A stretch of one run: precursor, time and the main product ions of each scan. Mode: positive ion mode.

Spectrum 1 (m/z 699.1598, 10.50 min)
81.0311 : 62%, 87.0441 : 100%, 117.0908 : 62%, 175.1348 : 55%, 186.1224 : 93%, 233.1728 : 73%, 267.1767 : 63%, 305.8698 : 67%, 389.2518 : 98%, 438.2870 : 60%, 438.7874 : 54%, 447.2928 : 98%, 448.2969 : 54%, 525.3533 : 100%, 621.4174 : 75%, 679.4566 : 78%, 696.4676 : 62%, 696.8064 : 53%

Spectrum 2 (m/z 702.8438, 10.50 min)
87.0436 : 83%, 117.0907 : 75%, 175.1319 : 55%, 267.1779 : 58%, 305.8683 : 66%, 325.2164 : 67%, 365.1359 : 100%, 380.2466 : 55%, 389.2499 : 62%, 409.2697 : 63%, 438.2877 : 63%, 467.3118 : 85%, 496.8297 : 60%, 505.3347 : 69%, 525.3500 : 73%, 563.3785 : 62%, 621.4221 : 58%, 679.4597 : 74%

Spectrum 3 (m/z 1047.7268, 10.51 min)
87.0459 : 2%, 117.0940 : 1%, 139.0742 : 1%, 233.1745 : 1%, 389.2413 : 1%, 621.4116 : 2%, 679.4607 : 1%, 795.5397 : 2%, 796.5491 : 1%, 853.5988 : 3%, 911.6140 : 1%, 969.6613 : 1%, 1043.7689 : 1%, 1044.2238 : 6%, 1044.7301 : 8%, 1045.2474 : 18%, 1045.7531 : 13%, 1047.7255 : 100%

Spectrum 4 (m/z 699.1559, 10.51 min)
81.0309 : 50%, 87.0433 : 41%, 99.0804 : 51%, 117.0921 : 100%, 157.1208 : 51%, 175.1312 : 64%, 233.1749 : 56%, 247.8289 : 45%, 267.1782 : 65%, 380.2432 : 44%, 438.2841 : 60%, 447.2937 : 64%, 467.3101 : 65%, 496.3275 : 60%, 505.3349 : 83%, 525.3536 : 43%, 563.3809 : 57%, 679.4556 : 66%

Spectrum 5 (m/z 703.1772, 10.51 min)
87.0432 : 80%, 117.0922 : 90%, 233.1811 : 63%, 247.8311 : 65%, 305.8723 : 76%, 325.2189 : 60%, 365.1366 : 89%, 389.2470 : 69%, 438.2908 : 65%, 447.2945 : 100%, 467.3101 : 64%, 496.3292 : 59%, 505.3356 : 99%, 525.3537 : 57%, 563.3691 : 72%, 621.4148 : 92%, 679.4551 : 87%, 699.9690 : 75%

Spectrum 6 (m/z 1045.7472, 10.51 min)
87.0430 : 18%, 429.2860 : 11%, 505.3419 : 11%, 563.3784 : 20%, 621.4135 : 23%, 679.4503 : 15%, 737.5084 : 24%, 795.5532 : 11%, 853.5756 : 12%, 911.6234 : 10%, 1023.7020 : 11%, 1024.1979 : 20%, 1024.7137 : 14%, 1042.2505 : 21%, 1043.2705 : 19%, 1043.7891 : 18%, 1044.2166 : 57%, 1045.7499 : 100%

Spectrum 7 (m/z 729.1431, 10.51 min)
175.1334 : 7%, 559.5129 : 7%, 685.4364 : 93%, 686.4381 : 59%, 687.4397 : 20%, 705.8073 : 8%, 706.1516 : 79%, 706.4847 : 100%, 706.8147 : 49%, 707.1573 : 32%, 707.4954 : 9%, 725.4819 : 18%, 725.5875 : 8%, 725.8263 : 11%, 726.1659 : 15%, 726.4968 : 8%, 726.5892 : 11%, 727.4751 : 36%

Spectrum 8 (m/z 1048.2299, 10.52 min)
175.1369 : 2%, 505.3344 : 2%, 563.3547 : 2%, 737.5110 : 2%, 795.5498 : 2%, 796.5396 : 2%, 853.5912 : 1%, 911.6315 : 1%, 969.6837 : 1%, 1027.7079 : 1%, 1044.2219 : 5%, 1044.7267 : 6%, 1045.2495 : 12%, 1045.6718 : 1%, 1045.7594 : 17%, 1046.2517 : 11%, 1046.7054 : 27%, 1048.2307 : 100%

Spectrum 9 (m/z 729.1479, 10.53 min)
117.0918 : 7%, 685.4360 : 100%, 686.4398 : 49%, 687.4485 : 10%, 705.4717 : 14%, 706.1525 : 67%, 706.4855 : 68%, 706.8240 : 63%, 707.1567 : 22%, 707.4777 : 15%, 725.1670 : 8%, 725.4948 : 15%, 725.5932 : 13%, 725.8396 : 14%, 726.1749 : 7%, 726.4692 : 10%, 726.5771 : 7%, 727.4695 : 36%

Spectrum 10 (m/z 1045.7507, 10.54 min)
87.0444 : 12%, 117.0902 : 14%, 157.1212 : 19%, 175.1354 : 10%, 505.3388 : 17%, 563.3718 : 25%, 621.4141 : 10%, 679.4641 : 25%, 680.4649 : 9%, 737.4933 : 12%, 795.5473 : 17%, 853.5873 : 17%, 912.6246 : 9%, 969.6855 : 8%, 1042.7814 : 16%, 1043.2643 : 11%, 1044.2343 : 27%, 1045.7490 : 100%

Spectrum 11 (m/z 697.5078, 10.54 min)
117.0910 : 84%, 175.1331 : 93%, 247.8306 : 100%, 273.1856 : 49%, 331.2061 : 49%, 351.7256 : 57%, 389.2504 : 94%, 409.2669 : 65%, 429.2828 : 47%, 438.2887 : 68%, 447.2897 : 56%, 467.3143 : 100%, 496.3262 : 90%, 496.8361 : 48%, 525.8539 : 77%, 554.3695 : 51%, 679.4598 : 68%, 694.9708 : 66%

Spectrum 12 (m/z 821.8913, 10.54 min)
81.0320 : 9%, 87.0447 : 16%, 233.1754 : 10%, 316.2022 : 10%, 568.8586 : 7%, 685.4290 : 7%, 705.4528 : 7%, 706.1552 : 9%, 706.4947 : 9%, 802.8917 : 36%, 803.2271 : 24%, 803.5642 : 19%, 803.8948 : 11%, 818.2534 : 8%, 819.5937 : 13%, 819.8944 : 19%, 820.2241 : 15%, 821.8905 : 100%

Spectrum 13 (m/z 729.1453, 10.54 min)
337.1072 : 5%, 685.4346 : 71%, 686.4371 : 38%, 687.4520 : 10%, 705.6785 : 4%, 706.1516 : 62%, 706.3619 : 5%, 706.4855 : 100%, 706.8165 : 58%, 707.1542 : 26%, 707.4852 : 12%, 707.8130 : 5%, 725.1395 : 6%, 725.4907 : 16%, 725.5779 : 9%, 725.8277 : 11%, 726.5240 : 11%, 727.4806 : 32%

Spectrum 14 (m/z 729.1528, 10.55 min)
81.0326 : 4%, 685.4346 : 63%, 686.4375 : 29%, 687.4525 : 6%, 691.2214 : 4%, 706.1502 : 70%, 706.4855 : 100%, 706.8159 : 54%, 707.1524 : 21%, 707.4915 : 9%, 725.1531 : 10%, 725.4911 : 16%, 725.5935 : 11%, 725.8276 : 17%, 726.0206 : 5%, 726.1658 : 7%, 726.6035 : 11%, 727.4753 : 39%

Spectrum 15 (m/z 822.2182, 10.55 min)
87.0425 : 12%, 157.1302 : 9%, 197.1144 : 13%, 233.1799 : 14%, 685.4485 : 15%, 706.1638 : 9%, 706.8198 : 12%, 793.3323 : 9%, 802.8771 : 25%, 803.2284 : 30%, 803.5582 : 20%, 803.8923 : 13%, 818.9274 : 16%, 819.0599 : 9%, 819.8981 : 23%, 820.2458 : 31%, 820.5730 : 26%, 822.2244 : 100%

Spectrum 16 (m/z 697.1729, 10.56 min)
81.0316 : 53%, 87.0446 : 62%, 99.0797 : 99%, 117.0935 : 73%, 157.1237 : 87%, 215.1473 : 68%, 267.1784 : 86%, 389.2538 : 57%, 409.2734 : 60%, 438.2901 : 100%, 447.2905 : 63%, 467.3112 : 77%, 496.3320 : 83%, 496.8312 : 74%, 505.3344 : 67%, 525.3521 : 93%, 559.5277 : 60%, 563.3790 : 64%

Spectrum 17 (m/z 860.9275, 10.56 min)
87.0424 : 6%, 427.9636 : 5%, 467.8182 : 6%, 525.3552 : 7%, 795.5488 : 5%, 802.8842 : 19%, 803.2256 : 14%, 803.5559 : 16%, 803.8986 : 10%, 853.5764 : 6%, 854.5874 : 7%, 857.6708 : 11%, 858.5690 : 5%, 858.6710 : 12%, 858.9304 : 5%, 859.1744 : 5%, 859.2725 : 12%, 860.9298 : 100%

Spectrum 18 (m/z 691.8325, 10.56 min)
81.0310 : 33%, 158.9652 : 35%, 166.1311 : 49%, 175.1305 : 76%, 196.1383 : 36%, 233.1718 : 30%, 244.1700 : 26%, 309.2818 : 29%, 447.2859 : 50%, 505.3345 : 24%, 543.3785 : 24%, 559.5145 : 31%, 621.4296 : 36%, 667.7852 : 28%, 679.4645 : 26%, 688.1727 : 27%, 689.4578 : 100%, 689.5547 : 25%

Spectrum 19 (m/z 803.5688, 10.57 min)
99.0813 : 4%, 101.0951 : 3%, 175.1322 : 4%, 438.2911 : 3%, 467.3076 : 5%, 496.3351 : 4%, 563.3730 : 3%, 621.4254 : 3%, 641.4307 : 3%, 679.4561 : 4%, 737.4938 : 4%, 795.5464 : 4%, 795.8950 : 5%, 796.5546 : 7%, 801.2333 : 13%, 801.5730 : 17%, 801.9071 : 15%, 803.5578 : 100%

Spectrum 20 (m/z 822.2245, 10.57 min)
87.0453 : 25%, 197.1146 : 11%, 315.2057 : 14%, 429.2892 : 11%, 487.3265 : 14%, 706.1417 : 12%, 802.8774 : 26%, 803.2274 : 32%, 803.5585 : 46%, 803.8916 : 28%, 806.5655 : 9%, 818.4847 : 11%, 818.5759 : 24%, 819.5825 : 12%, 819.9013 : 32%, 820.2217 : 44%, 820.5698 : 54%, 822.2256 : 100%

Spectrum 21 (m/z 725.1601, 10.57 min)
87.0444 : 18%, 186.1247 : 9%, 247.8273 : 10%, 685.4387 : 100%, 686.4379 : 24%, 687.4475 : 9%, 704.4733 : 8%, 705.4700 : 8%, 706.1595 : 60%, 706.4863 : 63%, 706.8203 : 67%, 707.1556 : 28%, 707.4810 : 12%, 721.5069 : 10%, 722.5236 : 10%, 723.1647 : 13%, 723.5056 : 22%, 725.1589 : 92%

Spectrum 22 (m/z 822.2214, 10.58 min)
87.0451 : 23%, 117.0917 : 10%, 417.2518 : 9%, 423.2726 : 9%, 475.3054 : 8%, 671.6123 : 7%, 706.4891 : 7%, 706.8161 : 11%, 802.8864 : 43%, 803.2230 : 45%, 803.5524 : 21%, 803.8870 : 12%, 805.5598 : 8%, 819.5927 : 11%, 819.9026 : 29%, 820.2424 : 47%, 820.5753 : 44%, 822.2180 : 100%

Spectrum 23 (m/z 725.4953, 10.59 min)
175.1301 : 13%, 685.4330 : 83%, 686.4314 : 48%, 687.4465 : 9%, 690.7289 : 8%, 703.4545 : 11%, 704.4623 : 8%, 706.1526 : 76%, 706.4838 : 88%, 706.8181 : 65%, 707.1545 : 17%, 707.4904 : 10%, 721.6357 : 7%, 723.1629 : 14%, 723.5112 : 15%, 723.8430 : 11%, 725.4899 : 100%

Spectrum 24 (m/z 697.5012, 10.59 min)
81.0334 : 44%, 99.0805 : 55%, 117.0893 : 71%, 157.1198 : 45%, 175.1317 : 63%, 186.1238 : 55%, 215.1461 : 44%, 247.8317 : 93%, 302.2079 : 42%, 305.8734 : 63%, 389.2495 : 85%, 438.2835 : 74%, 447.2927 : 72%, 467.3110 : 100%, 525.3461 : 48%, 525.8563 : 55%, 554.3647 : 56%, 563.3769 : 53%

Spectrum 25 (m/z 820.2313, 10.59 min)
87.0444 : 49%, 175.1329 : 23%, 228.8201 : 24%, 423.2617 : 23%, 567.3621 : 34%, 649.4210 : 21%, 685.4513 : 27%, 706.1586 : 26%, 706.8183 : 23%, 802.8898 : 55%, 803.2084 : 100%, 803.5557 : 31%, 803.8681 : 22%, 807.2195 : 39%, 816.0859 : 29%, 816.6822 : 60%, 818.2181 : 25%, 818.5757 : 49%

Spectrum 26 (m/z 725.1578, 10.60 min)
87.0437 : 17%, 117.0902 : 8%, 200.1278 : 7%, 365.1350 : 9%, 685.4374 : 88%, 686.4344 : 29%, 687.4341 : 18%, 706.1483 : 95%, 706.4802 : 72%, 706.8201 : 48%, 707.1563 : 17%, 707.4901 : 12%, 721.8521 : 7%, 722.1486 : 7%, 722.5030 : 11%, 723.1721 : 31%, 723.5048 : 29%, 725.1568 : 100%

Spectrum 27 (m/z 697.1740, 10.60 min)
117.0904 : 58%, 157.1196 : 36%, 175.1329 : 73%, 247.8291 : 38%, 267.1760 : 69%, 305.8782 : 38%, 380.2459 : 31%, 389.2512 : 74%, 409.2688 : 54%, 438.2860 : 42%, 447.2919 : 31%, 467.3126 : 32%, 496.3340 : 100%, 505.3400 : 59%, 525.3530 : 39%, 583.3874 : 45%, 679.4656 : 52%, 694.9758 : 31%

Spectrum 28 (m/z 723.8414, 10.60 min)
87.0438 : 23%, 145.0854 : 17%, 200.1234 : 15%, 258.1671 : 12%, 278.6900 : 10%, 373.2651 : 11%, 417.2344 : 10%, 685.4361 : 100%, 686.4387 : 46%, 706.1587 : 45%, 706.4897 : 48%, 706.8214 : 30%, 707.1494 : 20%, 720.4758 : 23%, 721.4971 : 30%, 721.6370 : 18%, 721.8304 : 21%, 723.8355 : 38%

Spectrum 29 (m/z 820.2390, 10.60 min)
81.0312 : 30%, 101.0954 : 17%, 117.0879 : 24%, 706.0964 : 21%, 706.1367 : 26%, 706.4968 : 16%, 802.8865 : 53%, 803.1965 : 22%, 803.5543 : 17%, 806.2212 : 17%, 816.0460 : 35%, 816.5627 : 19%, 816.6898 : 21%, 817.5444 : 21%, 818.0852 : 23%, 818.2594 : 25%, 818.5892 : 33%, 820.2421 : 100%

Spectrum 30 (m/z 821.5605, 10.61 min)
81.0324 : 10%, 87.0422 : 7%, 115.0754 : 6%, 117.0907 : 9%, 215.1420 : 6%, 496.3264 : 6%, 802.8897 : 25%, 803.2140 : 26%, 803.5435 : 8%, 806.5452 : 9%, 818.0883 : 6%, 818.2809 : 8%, 818.5830 : 16%, 818.9250 : 8%, 819.2603 : 10%, 819.6223 : 8%, 819.8992 : 39%, 821.5566 : 100%

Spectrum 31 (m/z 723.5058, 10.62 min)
87.0406 : 16%, 90.9744 : 12%, 101.0722 : 14%, 101.0976 : 12%, 380.9383 : 9%, 475.2912 : 9%, 591.3679 : 10%, 685.4370 : 100%, 686.4411 : 43%, 706.1436 : 67%, 706.4788 : 40%, 706.8322 : 25%, 712.3051 : 10%, 720.4965 : 15%, 720.9986 : 10%, 721.4943 : 22%, 721.6357 : 15%, 721.8599 : 12%

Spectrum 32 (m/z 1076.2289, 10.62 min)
87.0473 : 13%, 117.0915 : 7%, 209.0448 : 6%, 338.0863 : 7%, 777.5744 : 7%, 802.9013 : 8%, 937.6235 : 7%, 1023.6840 : 8%, 1047.7312 : 9%, 1048.2416 : 12%, 1048.7291 : 19%, 1053.2108 : 8%, 1053.7545 : 9%, 1055.3376 : 7%, 1073.2439 : 18%, 1073.7571 : 23%, 1074.2662 : 8%, 1076.2290 : 100%

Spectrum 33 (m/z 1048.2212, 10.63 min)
99.0794 : 1%, 447.2939 : 2%, 505.3406 : 1%, 563.3813 : 2%, 621.4175 : 2%, 679.4633 : 3%, 737.4977 : 1%, 738.4929 : 2%, 853.5889 : 2%, 854.5757 : 2%, 911.6249 : 2%, 912.6315 : 1%, 970.6725 : 2%, 1045.2529 : 9%, 1045.7551 : 12%, 1046.2524 : 6%, 1046.7034 : 7%, 1048.2321 : 100%

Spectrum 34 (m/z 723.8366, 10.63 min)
81.0307 : 21%, 87.0442 : 45%, 117.0895 : 27%, 258.1618 : 13%, 283.2577 : 11%, 679.4543 : 17%, 685.4374 : 100%, 686.4414 : 32%, 687.4503 : 15%, 706.1491 : 68%, 706.4871 : 45%, 706.8254 : 19%, 720.5876 : 11%, 720.7849 : 11%, 721.4641 : 14%, 721.5128 : 27%, 721.6147 : 11%, 723.8425 : 39%

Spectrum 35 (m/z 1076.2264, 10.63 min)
87.0443 : 11%, 158.9661 : 7%, 337.1001 : 6%, 725.4985 : 7%, 815.5557 : 8%, 821.5353 : 7%, 1047.7241 : 39%, 1048.2245 : 20%, 1048.7253 : 11%, 1049.2471 : 10%, 1053.2256 : 7%, 1055.7275 : 8%, 1073.2664 : 30%, 1073.5703 : 7%, 1073.6586 : 7%, 1073.7440 : 16%, 1074.2640 : 14%, 1076.2297 : 100%

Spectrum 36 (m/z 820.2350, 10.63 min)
81.0287 : 31%, 87.0444 : 100%, 175.1277 : 31%, 233.1783 : 27%, 698.4590 : 27%, 785.5135 : 28%, 787.0330 : 26%, 803.2224 : 70%, 803.5650 : 40%, 816.0457 : 29%, 816.5543 : 35%, 817.0565 : 66%, 817.2130 : 41%, 817.5564 : 32%, 817.7111 : 25%, 818.2525 : 33%, 818.5433 : 30%, 820.2377 : 88%

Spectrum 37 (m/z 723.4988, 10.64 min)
87.0428 : 38%, 117.0901 : 17%, 157.1226 : 14%, 233.1728 : 12%, 258.1674 : 13%, 325.2147 : 18%, 496.3359 : 11%, 621.4079 : 12%, 679.4451 : 11%, 685.4333 : 100%, 686.4371 : 49%, 706.1500 : 54%, 706.4891 : 17%, 719.9758 : 14%, 721.5028 : 44%, 721.5913 : 17%, 721.6279 : 16%, 723.4973 : 93%

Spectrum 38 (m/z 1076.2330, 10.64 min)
87.0429 : 7%, 177.1178 : 4%, 203.1332 : 11%, 324.6871 : 4%, 337.0990 : 4%, 338.1359 : 7%, 1047.7349 : 6%, 1048.2479 : 12%, 1048.7446 : 7%, 1049.7240 : 4%, 1053.2458 : 5%, 1053.6627 : 5%, 1053.7130 : 4%, 1073.2487 : 9%, 1073.6615 : 5%, 1073.7406 : 8%, 1074.2599 : 12%, 1076.2318 : 100%

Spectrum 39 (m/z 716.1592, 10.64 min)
81.0327 : 29%, 87.0463 : 20%, 117.0914 : 29%, 145.0874 : 21%, 283.2646 : 22%, 302.2068 : 17%, 305.2000 : 24%, 422.3765 : 17%, 437.2769 : 20%, 466.8036 : 22%, 708.8043 : 17%, 712.4670 : 22%, 712.9597 : 19%, 713.4915 : 51%, 713.8242 : 29%, 714.1615 : 41%, 714.5261 : 18%, 716.1494 : 100%

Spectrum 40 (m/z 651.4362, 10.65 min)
337.1055 : 100%, 338.1108 : 23%, 648.1183 : 4%, 648.4419 : 7%, 648.7729 : 3%, 649.1197 : 4%, 649.4111 : 4%, 651.4399 : 8%

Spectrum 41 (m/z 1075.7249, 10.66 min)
81.0325 : 3%, 87.0424 : 13%, 705.7446 : 4%, 803.2179 : 3%, 848.5263 : 3%, 986.9894 : 3%, 1030.5646 : 3%, 1047.7324 : 9%, 1048.2300 : 3%, 1048.7725 : 3%, 1052.7274 : 6%, 1053.2220 : 5%, 1071.2573 : 3%, 1073.0781 : 4%, 1073.2517 : 34%, 1073.5264 : 3%, 1073.7479 : 25%, 1075.7290 : 100%

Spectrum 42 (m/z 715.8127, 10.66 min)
87.0460 : 37%, 115.0741 : 14%, 117.0938 : 45%, 234.1839 : 17%, 243.1507 : 16%, 244.1764 : 17%, 305.8746 : 14%, 316.2250 : 16%, 389.2476 : 14%, 391.2802 : 14%, 403.2466 : 18%, 619.3910 : 14%, 712.1542 : 19%, 712.8154 : 14%, 713.4757 : 19%, 713.5595 : 15%, 713.9692 : 23%, 715.8199 : 100%

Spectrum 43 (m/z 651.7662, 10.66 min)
337.1054 : 100%, 338.1093 : 20%, 339.1096 : 4%, 648.1024 : 3%, 648.3830 : 4%, 648.4452 : 8%, 649.3881 : 5%, 651.7742 : 8%

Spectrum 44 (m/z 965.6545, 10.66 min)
176.0320 : 8%, 239.1616 : 7%, 355.2567 : 7%, 720.8433 : 9%, 821.8875 : 8%, 860.9422 : 7%, 922.6083 : 8%, 931.6383 : 9%, 942.6520 : 12%, 943.1451 : 14%, 943.6442 : 13%, 961.1538 : 20%, 961.6910 : 13%, 962.6611 : 15%, 963.1844 : 30%, 963.6821 : 41%, 963.8718 : 12%, 965.6634 : 100%

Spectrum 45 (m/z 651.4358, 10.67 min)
337.1046 : 100%, 338.1113 : 15%, 339.1019 : 4%, 648.4448 : 11%, 648.7686 : 5%, 649.4385 : 6%, 651.4373 : 15%

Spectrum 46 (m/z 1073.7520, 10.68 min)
87.0435 : 100%, 157.1219 : 47%, 158.9648 : 27%, 464.9606 : 27%, 475.2885 : 40%, 592.3878 : 28%, 712.9695 : 28%, 741.6259 : 41%, 823.5380 : 44%, 827.5602 : 31%, 1047.7297 : 36%, 1048.2118 : 30%, 1051.7473 : 27%, 1052.7042 : 81%, 1069.7012 : 29%, 1070.7604 : 39%, 1072.1260 : 38%, 1073.7610 : 88%

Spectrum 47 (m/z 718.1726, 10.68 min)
87.0429 : 18%, 101.0946 : 21%, 115.0746 : 12%, 200.1235 : 13%, 283.2592 : 16%, 337.1051 : 18%, 466.3287 : 14%, 467.3319 : 14%, 475.2915 : 12%, 496.8259 : 11%, 621.4254 : 13%, 626.8983 : 12%, 715.1513 : 19%, 715.4849 : 53%, 715.5536 : 21%, 715.8187 : 100%, 716.1476 : 87%, 716.4905 : 39%

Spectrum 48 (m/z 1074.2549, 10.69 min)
81.0278 : 32%, 87.0431 : 100%, 292.2042 : 18%, 444.9661 : 15%, 765.4827 : 18%, 910.5897 : 14%, 974.1448 : 14%, 1001.2164 : 20%, 1052.7128 : 25%, 1053.2255 : 21%, 1053.7421 : 27%, 1054.2036 : 17%, 1055.6862 : 16%, 1058.7631 : 14%, 1071.2654 : 16%, 1071.7742 : 29%, 1072.2733 : 17%, 1074.2476 : 43%

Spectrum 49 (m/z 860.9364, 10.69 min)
117.0903 : 7%, 389.2527 : 7%, 409.2732 : 9%, 467.3155 : 8%, 467.8106 : 9%, 496.3335 : 9%, 525.3464 : 7%, 583.9067 : 16%, 737.4987 : 7%, 795.5319 : 9%, 799.5923 : 8%, 803.2299 : 13%, 803.5553 : 13%, 853.6017 : 7%, 857.9778 : 12%, 858.6123 : 7%, 859.2864 : 24%, 860.9355 : 100%

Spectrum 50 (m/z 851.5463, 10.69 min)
81.0294 : 13%, 115.0751 : 12%, 203.1799 : 8%, 248.8469 : 9%, 337.1035 : 8%, 398.7407 : 11%, 489.7594 : 8%, 497.3256 : 8%, 763.4785 : 8%, 803.5792 : 12%, 803.8836 : 15%, 805.5252 : 8%, 808.0054 : 13%, 847.5921 : 10%, 847.6831 : 8%, 849.5753 : 27%, 849.6851 : 9%, 851.5345 : 100%

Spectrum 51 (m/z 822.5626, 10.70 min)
87.0427 : 7%, 203.1284 : 5%, 337.1046 : 6%, 341.1973 : 6%, 365.1378 : 6%, 795.5504 : 7%, 802.8845 : 16%, 803.2175 : 16%, 803.5607 : 14%, 804.2184 : 6%, 818.5915 : 5%, 819.2580 : 5%, 819.9088 : 37%, 820.2291 : 46%, 820.5588 : 24%, 820.8997 : 12%, 821.0551 : 17%, 822.5588 : 100%

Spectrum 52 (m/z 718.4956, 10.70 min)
81.0317 : 59%, 87.0453 : 95%, 99.0828 : 33%, 115.0762 : 27%, 117.0896 : 29%, 175.1298 : 24%, 177.1178 : 24%, 233.1702 : 24%, 244.1644 : 28%, 301.2026 : 23%, 447.2979 : 24%, 715.4790 : 100%, 715.5364 : 32%, 715.5739 : 23%, 715.8167 : 89%, 716.0021 : 26%, 716.1594 : 95%, 716.4781 : 33%

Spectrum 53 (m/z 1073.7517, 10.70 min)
87.0439 : 56%, 88.0447 : 18%, 99.0823 : 46%, 229.1422 : 17%, 233.1777 : 22%, 261.1790 : 19%, 341.1912 : 28%, 362.2106 : 18%, 689.4590 : 18%, 735.4905 : 21%, 991.9023 : 25%, 1011.6809 : 18%, 1027.9833 : 23%, 1052.7272 : 38%, 1053.2335 : 35%, 1068.3412 : 22%, 1071.7880 : 19%, 1073.7550 : 100%

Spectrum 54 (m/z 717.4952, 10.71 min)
81.0323 : 11%, 87.0431 : 29%, 99.0798 : 20%, 175.1341 : 25%, 186.1194 : 22%, 247.8318 : 9%, 276.8417 : 9%, 325.2197 : 23%, 337.1028 : 14%, 417.2462 : 21%, 447.2970 : 11%, 467.3070 : 21%, 506.3498 : 10%, 555.3844 : 13%, 651.7698 : 17%, 714.8389 : 13%, 715.4865 : 98%, 715.8200 : 100%

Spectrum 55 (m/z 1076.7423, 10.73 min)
81.0297 : 3%, 87.0429 : 7%, 99.0806 : 3%, 203.1283 : 5%, 726.4999 : 3%, 770.9584 : 3%, 795.5414 : 3%, 823.5770 : 3%, 851.5693 : 3%, 887.5124 : 3%, 969.6907 : 3%, 1012.0656 : 3%, 1053.2261 : 4%, 1073.2454 : 14%, 1073.7584 : 22%, 1074.2620 : 18%, 1074.7515 : 9%, 1076.7363 : 100%

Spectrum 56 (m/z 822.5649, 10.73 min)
87.0458 : 8%, 99.0804 : 7%, 117.0925 : 10%, 313.2007 : 9%, 467.3093 : 8%, 802.5301 : 7%, 802.9027 : 7%, 803.2252 : 16%, 803.5457 : 11%, 806.8895 : 6%, 818.2589 : 6%, 818.5721 : 9%, 819.6451 : 6%, 819.9089 : 23%, 820.2389 : 16%, 820.5609 : 18%, 820.9115 : 15%, 822.5624 : 100%

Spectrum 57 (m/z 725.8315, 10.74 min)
81.0296 : 2%, 87.0438 : 6%, 117.0899 : 5%, 273.1883 : 3%, 325.2214 : 3%, 496.3322 : 3%, 679.4588 : 2%, 685.4365 : 11%, 686.4406 : 5%, 706.1497 : 3%, 706.4911 : 2%, 707.1512 : 2%, 718.5084 : 2%, 723.1615 : 9%, 723.4998 : 15%, 723.8420 : 14%, 724.1746 : 13%, 725.8324 : 100%

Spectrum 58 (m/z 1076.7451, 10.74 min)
87.0455 : 7%, 175.1348 : 4%, 389.2502 : 3%, 429.2836 : 3%, 821.5458 : 3%, 912.6393 : 3%, 969.6946 : 3%, 1052.5619 : 3%, 1052.7175 : 5%, 1053.2455 : 3%, 1053.7368 : 4%, 1072.7758 : 3%, 1073.2518 : 14%, 1073.7476 : 12%, 1074.2411 : 15%, 1074.7473 : 5%, 1074.7910 : 3%, 1076.7411 : 100%

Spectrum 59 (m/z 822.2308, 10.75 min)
87.0446 : 9%, 157.1211 : 6%, 295.8560 : 8%, 467.3146 : 7%, 597.3901 : 6%, 603.4008 : 6%, 679.4655 : 6%, 680.4556 : 6%, 786.0434 : 7%, 803.2158 : 12%, 803.5768 : 7%, 818.6048 : 9%, 818.9079 : 6%, 819.8859 : 6%, 820.2304 : 15%, 820.5017 : 6%, 820.5684 : 41%, 822.2235 : 100%

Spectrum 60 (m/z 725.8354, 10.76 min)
87.0450 : 4%, 99.0814 : 2%, 117.0897 : 2%, 175.1338 : 3%, 197.1128 : 2%, 267.1762 : 3%, 363.9189 : 2%, 496.3345 : 2%, 641.4401 : 2%, 679.4584 : 2%, 685.4370 : 8%, 686.4450 : 4%, 706.1608 : 2%, 723.1640 : 7%, 723.4977 : 10%, 723.8426 : 13%, 724.1803 : 11%, 725.8334 : 100%

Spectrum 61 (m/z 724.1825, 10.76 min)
87.0453 : 47%, 99.0815 : 26%, 175.1328 : 46%, 244.1651 : 19%, 267.1805 : 24%, 305.8701 : 21%, 306.2140 : 22%, 325.2237 : 19%, 389.2566 : 30%, 447.2937 : 40%, 467.3137 : 20%, 496.3304 : 32%, 679.4640 : 21%, 685.4363 : 90%, 686.4424 : 37%, 721.5179 : 29%, 724.1771 : 100%

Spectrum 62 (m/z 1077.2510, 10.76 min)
101.1006 : 3%, 117.0891 : 3%, 157.1038 : 4%, 203.1363 : 3%, 622.4351 : 3%, 679.4623 : 3%, 765.5182 : 3%, 1053.2284 : 3%, 1053.7130 : 4%, 1073.2683 : 8%, 1073.7545 : 13%, 1074.1763 : 3%, 1074.2538 : 23%, 1074.7690 : 18%, 1074.9402 : 3%, 1075.2898 : 7%, 1075.7361 : 69%, 1077.2502 : 100%

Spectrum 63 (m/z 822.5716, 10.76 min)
87.0448 : 15%, 186.1271 : 5%, 380.7442 : 4%, 621.4126 : 6%, 670.4651 : 4%, 795.5269 : 4%, 802.4216 : 7%, 802.8841 : 5%, 803.2316 : 7%, 803.5488 : 9%, 806.5394 : 5%, 818.5843 : 7%, 819.9180 : 16%, 820.2339 : 15%, 820.5674 : 29%, 820.6749 : 6%, 820.9151 : 21%, 822.5668 : 100%

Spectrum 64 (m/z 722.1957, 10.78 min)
87.0442 : 75%, 99.0803 : 57%, 117.0904 : 85%, 186.1230 : 63%, 305.8701 : 45%, 325.2177 : 46%, 389.2485 : 75%, 409.2712 : 40%, 429.2834 : 50%, 438.2916 : 71%, 447.2972 : 56%, 467.3113 : 48%, 525.3501 : 52%, 554.8750 : 42%, 563.3787 : 43%, 621.4163 : 51%, 685.4349 : 100%, 719.4835 : 55%

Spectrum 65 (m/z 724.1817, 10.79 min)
87.0426 : 29%, 99.0761 : 38%, 117.0901 : 51%, 175.1287 : 30%, 305.8714 : 29%, 344.9050 : 27%, 389.2479 : 41%, 409.2740 : 46%, 447.2935 : 43%, 467.3092 : 100%, 563.3658 : 28%, 621.4278 : 37%, 622.4268 : 32%, 679.4606 : 68%, 685.4255 : 75%, 686.4279 : 30%, 718.1808 : 28%, 721.5065 : 27%

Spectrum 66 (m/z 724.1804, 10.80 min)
87.0443 : 33%, 99.0804 : 26%, 117.0903 : 54%, 175.1314 : 23%, 363.9147 : 42%, 364.2463 : 22%, 380.2469 : 22%, 389.2526 : 21%, 409.2708 : 24%, 438.2894 : 21%, 447.2965 : 39%, 496.3349 : 27%, 505.3286 : 26%, 563.3752 : 23%, 621.4175 : 30%, 679.4616 : 24%, 685.4351 : 46%, 724.1796 : 100%

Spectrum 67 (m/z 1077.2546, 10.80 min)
175.1340 : 2%, 233.1710 : 2%, 369.2512 : 2%, 505.3384 : 2%, 621.4101 : 2%, 679.4575 : 3%, 737.5204 : 2%, 795.5514 : 2%, 853.5841 : 3%, 969.6705 : 3%, 1073.1821 : 2%, 1073.2560 : 4%, 1073.7555 : 5%, 1074.2703 : 11%, 1074.7803 : 9%, 1075.2720 : 6%, 1075.7363 : 20%, 1077.2523 : 100%

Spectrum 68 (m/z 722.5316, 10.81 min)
99.0805 : 100%, 117.0904 : 85%, 175.1323 : 63%, 233.1767 : 69%, 247.8313 : 79%, 267.1803 : 66%, 325.2219 : 66%, 363.9171 : 64%, 409.2707 : 86%, 409.7760 : 64%, 438.2937 : 67%, 447.2937 : 75%, 467.3088 : 92%, 505.3333 : 75%, 525.3480 : 73%, 563.3801 : 68%, 621.4203 : 76%, 685.4388 : 88%

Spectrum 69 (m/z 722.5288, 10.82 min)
87.0429 : 52%, 99.0804 : 68%, 117.0911 : 73%, 157.1236 : 62%, 175.1323 : 53%, 247.8321 : 62%, 325.2257 : 58%, 331.2122 : 53%, 389.2520 : 82%, 438.7918 : 61%, 447.2967 : 61%, 467.3108 : 100%, 467.8127 : 63%, 505.3285 : 97%, 525.3518 : 73%, 563.3754 : 84%, 621.4184 : 85%, 679.4610 : 81%

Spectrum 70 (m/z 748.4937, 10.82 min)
309.2805 : 13%, 365.1473 : 11%, 677.5869 : 11%, 724.8221 : 10%, 725.1646 : 19%, 725.4965 : 80%, 725.8331 : 100%, 726.1702 : 36%, 726.5023 : 24%, 726.8364 : 10%, 727.1683 : 9%, 744.5176 : 15%, 744.8351 : 11%, 745.1811 : 41%, 745.5641 : 10%, 745.6755 : 9%, 746.5084 : 8%, 748.4886 : 28%

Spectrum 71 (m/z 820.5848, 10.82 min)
87.0415 : 24%, 467.3041 : 36%, 496.3383 : 31%, 525.8494 : 28%, 554.8937 : 28%, 583.9114 : 22%, 641.4336 : 24%, 679.4463 : 22%, 779.9523 : 26%, 786.5133 : 23%, 795.5450 : 25%, 816.5652 : 43%, 817.0754 : 42%, 817.7025 : 31%, 818.5802 : 65%, 818.6775 : 33%, 818.8970 : 29%, 820.5764 : 100%

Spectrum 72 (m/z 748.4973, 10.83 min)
229.1428 : 4%, 309.2749 : 4%, 615.5782 : 8%, 706.4967 : 4%, 724.7996 : 5%, 725.1467 : 6%, 725.4999 : 67%, 725.8333 : 100%, 726.1634 : 55%, 726.5007 : 25%, 726.8215 : 7%, 727.1619 : 5%, 744.5113 : 9%, 744.8358 : 19%, 745.1799 : 19%, 745.4980 : 8%, 745.8424 : 10%, 748.4979 : 12%

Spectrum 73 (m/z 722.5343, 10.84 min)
99.0812 : 59%, 117.0909 : 100%, 175.1321 : 72%, 215.1469 : 59%, 267.1761 : 79%, 325.2197 : 72%, 389.2508 : 65%, 409.2680 : 76%, 438.2893 : 95%, 447.2875 : 56%, 467.3077 : 72%, 496.3344 : 64%, 505.3369 : 74%, 525.3479 : 63%, 563.3729 : 65%, 621.4167 : 66%, 679.4624 : 97%, 685.4313 : 60%

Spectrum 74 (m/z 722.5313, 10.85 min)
117.0903 : 87%, 157.1207 : 58%, 186.1254 : 51%, 233.1745 : 42%, 389.2459 : 47%, 409.2681 : 81%, 438.2847 : 100%, 447.2932 : 66%, 467.3080 : 56%, 496.3280 : 85%, 496.8311 : 49%, 505.3347 : 83%, 525.3497 : 56%, 554.3732 : 64%, 563.3712 : 48%, 621.4154 : 43%, 679.4587 : 68%, 685.4370 : 48%

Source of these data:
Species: Homo sapiens
Mass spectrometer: maXis
Material: feces
Project: Danone fermentation study
